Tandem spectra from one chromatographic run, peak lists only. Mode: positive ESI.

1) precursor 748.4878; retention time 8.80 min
748.4868 100
709.3755 19
641.4298 12
612.4146 14
583.3960 11
554.3723 13
532.0217 9
525.3525 11
496.3321 11
492.2480 9
473.9824 11
467.3079 12
438.2901 15
435.2874 10
409.2682 16
389.2525 8
380.2483 9
186.1250 9

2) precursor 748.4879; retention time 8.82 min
748.4857 100
709.3777 10
641.4385 9
612.9175 9
612.4202 10
583.3934 10
554.3698 14
525.3474 11
512.6771 8
496.3276 9
492.2506 9
473.9845 7
438.2923 8
435.2861 12
415.9389 8
409.2685 8
380.2489 8
167.9796 7

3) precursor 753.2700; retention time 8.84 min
753.2692 100
750.4935 3
750.2693 3
750.0098 2
749.7698 2
709.4795 2
670.4525 2
612.4140 3
611.5043 3
554.3721 3
525.3552 3
496.3321 2
467.3102 2
438.2906 4
415.9386 2
409.2679 4
164.0090 4
117.0903 2

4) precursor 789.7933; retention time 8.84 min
789.7942 100
787.5397 2
787.0373 4
786.7853 5
786.5351 7
786.2849 3
753.5262 3
714.4835 2
583.3876 2
542.3591 3
525.3476 4
484.3220 3
467.3097 4
460.3016 2
454.9709 3
438.2891 3
435.2950 2
313.1984 3

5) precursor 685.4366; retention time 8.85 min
685.4355 100
683.6389 3
683.5485 2
549.4835 5
190.0853 2
150.0556 15
121.1011 2
105.0710 2

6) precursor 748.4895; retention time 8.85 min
748.4871 100
699.9855 7
699.4775 7
612.4139 9
583.8933 7
583.3948 7
554.3755 9
525.3529 10
492.2476 8
473.9785 8
467.3087 10
438.7914 7
435.2841 7
427.2217 7
416.2758 7
415.9383 8
409.2662 11
167.9798 9

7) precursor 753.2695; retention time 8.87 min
753.2682 100
750.5017 3
750.0190 3
749.7653 3
670.4604 2
612.9160 2
612.4192 2
611.5013 2
583.3952 3
554.8752 2
554.3737 3
496.3315 3
493.3255 2
467.3095 3
438.2880 2
435.2854 2
380.2485 3
164.0095 4

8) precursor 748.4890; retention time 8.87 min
748.4857 100
612.4177 10
583.3964 11
554.3746 11
525.8536 8
525.3512 8
513.0096 8
512.6781 10
496.3313 11
493.6656 9
493.3300 8
492.2447 10
474.3167 8
467.3105 10
438.2889 12
427.2249 10
409.2696 14
167.9811 8

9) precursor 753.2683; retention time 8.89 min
753.2676 100
750.4990 3
750.2669 2
750.0114 2
749.4957 2
699.4723 2
641.4341 2
611.4995 2
583.3917 2
554.3700 2
525.3513 3
512.6764 2
496.3286 3
473.9827 2
467.3065 2
438.2862 3
409.2668 3
164.0084 4

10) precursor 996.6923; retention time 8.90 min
996.6923 100
786.5367 7
748.4919 7
699.9732 6
641.4363 11
612.4146 10
583.8960 12
583.3921 7
525.8508 6
496.8338 8
496.3298 7
467.8035 7
467.3166 10
409.2626 10
351.2258 6
175.1335 7
117.0923 6
87.0454 5

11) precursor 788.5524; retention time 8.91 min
787.0471 25
786.7863 67
786.5374 100
786.2819 56
786.0336 51
757.5128 27
753.5187 35
753.2661 46
627.4240 25
598.3930 26
583.3939 35
554.3771 40
525.3488 34
503.3299 28
493.6656 24
409.2682 28
175.1335 40
117.0923 26

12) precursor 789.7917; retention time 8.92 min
789.7914 100
787.0380 3
786.5396 4
786.2882 2
753.2665 2
714.4770 2
699.4664 2
612.4164 2
583.3940 2
554.3705 2
547.3660 2
511.3371 2
503.3270 2
493.3336 2
482.3214 2
445.2940 2
411.2688 2
409.2668 2

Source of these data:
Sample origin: Escherichia coli
Instrument: impact HD
Extract: methanol-water (4:1)
Strain: BL21
Genotype: carries pCap05 vector with Akkermansia BGC
Dataset: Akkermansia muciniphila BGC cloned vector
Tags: Gut microbiome, Akkermansia muciniphila
